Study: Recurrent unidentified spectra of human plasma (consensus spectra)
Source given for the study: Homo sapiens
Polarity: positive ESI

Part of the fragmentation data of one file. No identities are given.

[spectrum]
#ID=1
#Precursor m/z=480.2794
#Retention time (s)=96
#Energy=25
Product m/z	Abundance
197.1284	1
215.1389	1
236.9980	2
243.9243	1
257.9764	1
272.9272	1
306.9330	1
315.1550	1
345.9559	1
480.2792	100

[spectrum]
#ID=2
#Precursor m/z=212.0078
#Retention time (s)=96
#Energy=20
Product m/z	Abundance
143.0101	75
144.0073	59
153.0126	44
156.9970	85
158.9947	17
166.0023	82
167.9997	28
177.0060	22
179.9997	36
189.0051	100

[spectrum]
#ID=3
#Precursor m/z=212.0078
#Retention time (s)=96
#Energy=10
Product m/z	Abundance
144.0073	4
153.0126	8
166.0023	5
167.0101	4
176.0154	12
179.9997	17
189.0050	100
191.0024	18
198.0103	5
212.0078	42

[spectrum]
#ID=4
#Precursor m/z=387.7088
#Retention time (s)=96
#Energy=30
Product m/z	Abundance
60.0428	51
72.0793	54
84.0793	31
87.0539	47
88.0379	35
106.0485	60
129.1010	48
141.1011	22
169.0960	23
186.1227	100

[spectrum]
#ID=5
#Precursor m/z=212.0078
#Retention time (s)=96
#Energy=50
Product m/z	Abundance
56.9648	60
68.9971	18
74.9753	8
89.0071	9
98.0124	44
101.9967	17
107.0177	14
111.0021	100
120.0073	50
177.0071	12

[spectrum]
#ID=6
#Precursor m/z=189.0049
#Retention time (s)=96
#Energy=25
Product m/z	Abundance
56.9649	23
89.0072	23
98.0126	45
101.9968	47
111.0022	100
120.0074	23
134.0048	14
158.9965	18
177.0071	19
184.9758	14

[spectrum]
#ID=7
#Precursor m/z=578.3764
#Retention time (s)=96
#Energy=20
Product m/z	Abundance
215.0160	2
215.1393	4
245.1494	2
265.2526	2
288.1916	3
415.2550	6
459.2817	9
460.9550	5
478.9655	1
578.3761	100

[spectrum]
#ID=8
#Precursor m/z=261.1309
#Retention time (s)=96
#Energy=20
Product m/z	Abundance
85.0284	4
130.0498	2
132.9871	2
175.9766	2
193.9871	7
203.0913	2
217.0272	3
217.9871	2
233.0446	1
261.1309	100

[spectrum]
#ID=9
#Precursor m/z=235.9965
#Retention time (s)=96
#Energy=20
Product m/z	Abundance
62.9819	11
78.9591	22
132.9873	13
136.0369	6
146.0190	16
146.0601	7
148.9644	40
158.0188	100
192.0066	40
235.9964	17

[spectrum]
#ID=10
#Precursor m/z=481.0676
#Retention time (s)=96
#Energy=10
Product m/z	Abundance
236.9979	100
238.0014	5
347.9509	3
437.9460	5
481.0705	5

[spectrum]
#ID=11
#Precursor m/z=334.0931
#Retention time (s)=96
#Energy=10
Product m/z	Abundance
143.0314	4
214.0507	27
256.9983	2
261.9773	1
264.9702	1
272.9758	2
290.1029	2
290.9860	2
317.0045	1
334.0929	100

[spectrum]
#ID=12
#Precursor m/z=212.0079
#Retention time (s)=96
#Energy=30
Product m/z	Abundance
98.0124	39
111.0020	59
120.0073	100
134.0048	45
143.0101	94
144.0073	30
156.9970	81
166.0023	32
177.0070	45
202.9864	32

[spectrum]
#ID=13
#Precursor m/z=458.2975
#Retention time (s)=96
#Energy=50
Product m/z	Abundance
110.0962	7
118.0860	11
136.0755	3
153.1022	7
154.0860	100
155.0892	5
171.1126	4
196.1444	29
197.1284	15
214.1549	3

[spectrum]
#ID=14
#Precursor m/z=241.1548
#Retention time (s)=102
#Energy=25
Product m/z	Abundance
57.0700	1
58.0653	2
84.0446	1
84.0809	1
86.0964	1
113.9636	1
128.1070	2
131.9742	1
196.0969	2
241.1547	100

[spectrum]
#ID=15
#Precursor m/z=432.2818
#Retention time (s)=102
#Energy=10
Product m/z	Abundance
335.9816	2
341.9351	1
359.9449	2
432.2817	100

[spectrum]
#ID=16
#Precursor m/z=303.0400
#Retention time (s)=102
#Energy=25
Product m/z	Abundance
129.9713	22
147.9819	10
165.9925	47
170.0026	100
175.9768	7
188.0131	13
193.9873	68
206.0238	69
216.0082	77
234.0188	45

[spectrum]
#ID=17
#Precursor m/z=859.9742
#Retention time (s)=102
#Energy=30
Product m/z	Abundance
215.0138	15
303.9530	32
321.9636	16
341.9323	20
343.9482	11
359.9430	100
377.9536	13
431.9280	26
449.9387	18
476.9262	17

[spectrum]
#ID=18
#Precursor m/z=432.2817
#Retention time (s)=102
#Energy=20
Product m/z	Abundance
154.0863	1
215.1390	2
238.9672	2
248.9729	2
303.9552	4
321.9659	2
341.2183	11
359.9449	2
415.2545	2
432.2817	100

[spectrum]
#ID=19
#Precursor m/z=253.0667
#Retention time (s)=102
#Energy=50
Product m/z	Abundance
60.0445	4
61.0397	100

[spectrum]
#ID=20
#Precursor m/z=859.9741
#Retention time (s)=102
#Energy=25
Product m/z	Abundance
215.0137	34
236.9957	15
341.9322	15
343.9479	17
359.9430	100
377.9536	15
387.9377	12
431.9280	79
449.9386	77
476.9257	60

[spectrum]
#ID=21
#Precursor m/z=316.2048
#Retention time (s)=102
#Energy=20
Product m/z	Abundance
143.0016	8
154.0863	9
161.0121	6
172.0969	37
194.1338	6
205.0020	15
245.1496	15
248.9918	13
307.1996	6
316.2048	100

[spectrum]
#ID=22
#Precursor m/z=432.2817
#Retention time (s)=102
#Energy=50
Product m/z	Abundance
100.0757	5
110.0965	8
118.0863	19
153.1023	8
154.0863	100
155.0895	5
171.1128	18
196.1445	14
197.1285	18
245.1496	4

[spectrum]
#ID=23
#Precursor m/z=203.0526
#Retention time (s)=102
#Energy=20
Product m/z	Abundance
56.9648	2
60.0445	20
85.0285	2
126.0549	1
132.9695	1
138.0549	2
157.0759	6
179.0227	2
197.0332	2
203.0526	100

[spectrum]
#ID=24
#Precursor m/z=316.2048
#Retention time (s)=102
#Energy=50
Product m/z	Abundance
56.9649	13
82.0652	12
110.0965	14
118.0863	17
126.0914	10
143.0015	17
154.0863	100
161.0121	15
172.0968	12
197.1285	29

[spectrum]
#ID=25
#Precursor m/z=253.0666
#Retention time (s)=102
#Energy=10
Product m/z	Abundance
60.0445	4
61.0397	100

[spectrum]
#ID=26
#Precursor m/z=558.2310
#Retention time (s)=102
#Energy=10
Product m/z	Abundance
324.1442	1
367.9902	1
558.2301	100

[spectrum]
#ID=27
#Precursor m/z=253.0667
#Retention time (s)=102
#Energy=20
Product m/z	Abundance
60.0445	4
61.0398	100

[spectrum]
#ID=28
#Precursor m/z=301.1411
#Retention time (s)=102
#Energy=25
Product m/z	Abundance
72.0809	41
80.9479	21
85.0285	32
89.0598	16
157.1335	25
171.0052	39
185.1283	20
189.0158	91
217.9746	21
301.1409	100

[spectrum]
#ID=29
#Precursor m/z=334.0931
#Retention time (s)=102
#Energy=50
Product m/z	Abundance
56.9648	100
68.0495	16
84.9597	12
113.9637	12
116.9859	12
131.9742	12
134.9964	13
143.0015	13
143.0314	42
161.0120	29

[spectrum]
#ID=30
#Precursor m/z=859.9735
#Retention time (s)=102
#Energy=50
Product m/z	Abundance
231.9309	77
237.9415	32
249.9416	88
259.9624	55
271.9623	41
277.9730	48
300.9654	31
303.9524	100
315.9521	43
321.9630	56

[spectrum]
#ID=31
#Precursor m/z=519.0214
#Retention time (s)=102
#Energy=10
Product m/z	Abundance
326.9934	11
423.0072	100
423.5091	25
424.0096	7
430.9215	3

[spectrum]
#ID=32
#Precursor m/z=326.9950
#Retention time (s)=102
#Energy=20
Product m/z	Abundance
194.9883	11
196.9858	32
203.9937	27
205.9911	25
209.9755	6
216.9834	23
225.9887	13
230.9808	100
239.9863	98
248.9916	34

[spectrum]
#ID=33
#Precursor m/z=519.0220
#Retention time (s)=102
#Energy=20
Product m/z	Abundance
326.9936	100
327.9957	4
335.9990	11
423.0076	11
423.5090	2

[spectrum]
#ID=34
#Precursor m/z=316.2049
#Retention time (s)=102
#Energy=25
Product m/z	Abundance
118.0863	15
143.0016	29
154.0863	53
161.0122	19
172.0969	100
194.1338	32
197.1285	27
205.0020	26
245.1496	37
316.2049	57

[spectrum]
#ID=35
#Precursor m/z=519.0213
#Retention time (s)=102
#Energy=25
Product m/z	Abundance
230.9796	6
239.9850	9
248.9904	4
296.9828	2
326.9936	100
327.9958	4
335.9989	11

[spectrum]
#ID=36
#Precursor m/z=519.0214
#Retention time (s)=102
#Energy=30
Product m/z	Abundance
230.9797	32
239.9851	51
248.9904	27
281.9958	5
296.9829	4
317.9881	2
326.9936	100
327.9961	4
335.9991	10
403.9085	3

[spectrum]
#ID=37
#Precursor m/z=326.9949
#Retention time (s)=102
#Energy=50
Product m/z	Abundance
56.9636	85
125.9903	43
134.9956	39
146.0061	29
153.9854	28
158.9957	34
160.9932	77
162.9907	100
168.0011	28
169.9985	31

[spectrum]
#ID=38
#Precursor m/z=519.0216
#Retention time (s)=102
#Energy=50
Product m/z	Abundance
160.9921	35
182.9871	39
189.9950	27
194.9872	29
196.9847	77
203.9925	82
205.9900	100
216.9822	29
230.9798	41
239.9850	54

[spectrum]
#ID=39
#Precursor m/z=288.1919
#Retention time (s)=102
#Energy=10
Product m/z	Abundance
121.8734	1
172.0970	12
182.8417	1
219.0326	1
269.2260	2
279.1865	2
288.1916	100

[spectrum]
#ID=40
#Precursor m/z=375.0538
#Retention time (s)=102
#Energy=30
Product m/z	Abundance
80.9468	6
82.9437	2
132.9862	2
154.9683	2
179.0217	2
199.0206	100
200.0239	4
317.0028	3
375.0543	4

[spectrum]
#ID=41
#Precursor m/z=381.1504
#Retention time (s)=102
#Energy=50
Product m/z	Abundance
56.9651	34
62.9820	20
84.0446	54
84.0811	20
85.0287	23
90.0552	43
98.0603	56
110.0716	38
112.0760	28
126.0551	100

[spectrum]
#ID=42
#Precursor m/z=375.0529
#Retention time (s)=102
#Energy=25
Product m/z	Abundance
199.0214	100
200.0248	5
352.8922	3
375.0537	14

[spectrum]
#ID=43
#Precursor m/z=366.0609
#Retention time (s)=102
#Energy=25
Product m/z	Abundance
165.9922	12
170.0026	25
193.9872	55
206.0237	39
216.0079	89
217.9870	13
219.9662	12
234.0185	100
251.9226	15
262.0134	20

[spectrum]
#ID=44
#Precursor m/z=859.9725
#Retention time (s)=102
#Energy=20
Product m/z	Abundance
215.0129	46
359.9423	24
427.9687	15
431.9274	100
449.9382	71
475.9198	23
476.9252	82
533.9596	14
623.9552	96
668.9530	12

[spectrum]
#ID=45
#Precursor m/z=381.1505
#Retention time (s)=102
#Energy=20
Product m/z	Abundance
197.0922	14
201.0870	81
219.0976	26
225.0870	48
243.0976	100
249.0983	13
261.1082	29
265.0561	19
297.1082	25
323.1231	17

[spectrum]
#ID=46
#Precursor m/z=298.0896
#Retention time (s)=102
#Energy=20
Product m/z	Abundance
80.9470	3
95.0846	2
130.0490	2
156.0761	4
177.0324	3
258.0294	2
270.9739	2
279.2319	3
288.9841	2
298.0896	100

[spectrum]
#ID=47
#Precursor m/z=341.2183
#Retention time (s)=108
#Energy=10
Product m/z	Abundance
340.2887	1
340.3576	2
341.2183	100
341.3045	4
341.7176	1

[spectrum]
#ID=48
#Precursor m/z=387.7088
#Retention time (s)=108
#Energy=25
Product m/z	Abundance
60.0445	34
72.0809	36
84.0809	14
87.0554	30
88.0394	24
106.0500	45
127.0866	14
129.1023	26
186.1238	100
214.1187	14

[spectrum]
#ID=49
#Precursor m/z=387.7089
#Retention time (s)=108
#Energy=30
Product m/z	Abundance
60.0446	51
72.0809	69
84.0809	46
87.0554	47
88.0394	33
106.0500	54
127.0866	25
129.1023	65
141.1023	27
186.1238	100

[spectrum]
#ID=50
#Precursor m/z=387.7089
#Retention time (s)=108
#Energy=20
Product m/z	Abundance
60.0445	22
72.0809	17
87.0554	18
88.0394	18
106.0500	38
129.1023	11
186.1238	100
214.1187	23
362.1688	16
370.6820	12

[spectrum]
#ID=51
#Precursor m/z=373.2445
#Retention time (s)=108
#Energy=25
Product m/z	Abundance
154.0863	20
197.1285	22
270.1812	4
288.1918	9
327.7129	24
328.2143	8
364.2394	6
364.7317	4
367.2341	5
373.2446	100

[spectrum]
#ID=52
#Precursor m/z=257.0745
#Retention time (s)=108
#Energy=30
Product m/z	Abundance
57.0689	20
70.0643	15
88.0750	29
102.0906	18
112.0989	50
156.0263	12
186.0447	10
199.0687	11
239.0638	87
257.0745	100

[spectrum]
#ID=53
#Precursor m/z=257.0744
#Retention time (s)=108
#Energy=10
Product m/z	Abundance
112.0988	1
215.0156	1
227.0636	1
233.0442	1
239.0637	4
239.1491	1
257.0743	100

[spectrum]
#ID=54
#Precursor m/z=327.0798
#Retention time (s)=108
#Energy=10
Product m/z	Abundance
170.0423	2
198.0372	1
230.9810	13
239.9864	15
248.9916	6
280.9621	1
281.9971	1
296.9839	1
317.9890	1
327.0797	100

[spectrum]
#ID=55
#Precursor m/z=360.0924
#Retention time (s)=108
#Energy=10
Product m/z	Abundance
166.0498	3
184.0603	100
185.0637	5
248.9916	5
255.0175	4
267.0021	5
317.0178	4
337.0076	4
342.9968	10
360.0926	36

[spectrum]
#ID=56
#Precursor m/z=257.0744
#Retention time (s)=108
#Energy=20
Product m/z	Abundance
80.9470	1
112.0988	5
156.0263	1
182.0419	1
186.0446	1
227.0636	2
233.0442	1
239.0637	37
240.0674	2
257.0744	100

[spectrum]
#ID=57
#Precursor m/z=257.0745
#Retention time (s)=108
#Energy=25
Product m/z	Abundance
88.0749	4
112.0988	11
124.0363	3
156.0263	4
182.0420	3
186.0448	3
199.0687	3
227.0638	3
239.0638	63
257.0744	100

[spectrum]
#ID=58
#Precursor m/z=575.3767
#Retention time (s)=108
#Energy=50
Product m/z	Abundance
67.0542	9
100.0757	23
110.0964	20
118.0862	14
154.0862	100
172.0967	49
197.1284	94
270.1812	37
288.1916	16
386.2760	12

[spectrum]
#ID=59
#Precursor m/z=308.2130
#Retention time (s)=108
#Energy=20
Product m/z	Abundance
154.0863	38
172.0968	52
196.1445	10
205.1498	12
206.1433	18
214.1551	100
269.1731	19
290.6937	15
299.2078	28
308.2128	26

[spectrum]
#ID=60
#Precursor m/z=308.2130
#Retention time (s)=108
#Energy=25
Product m/z	Abundance
154.0863	100
171.1129	20
172.0969	55
184.1207	11
196.1445	27
197.1286	12
205.1498	17
206.1433	41
214.1551	71
269.1732	13
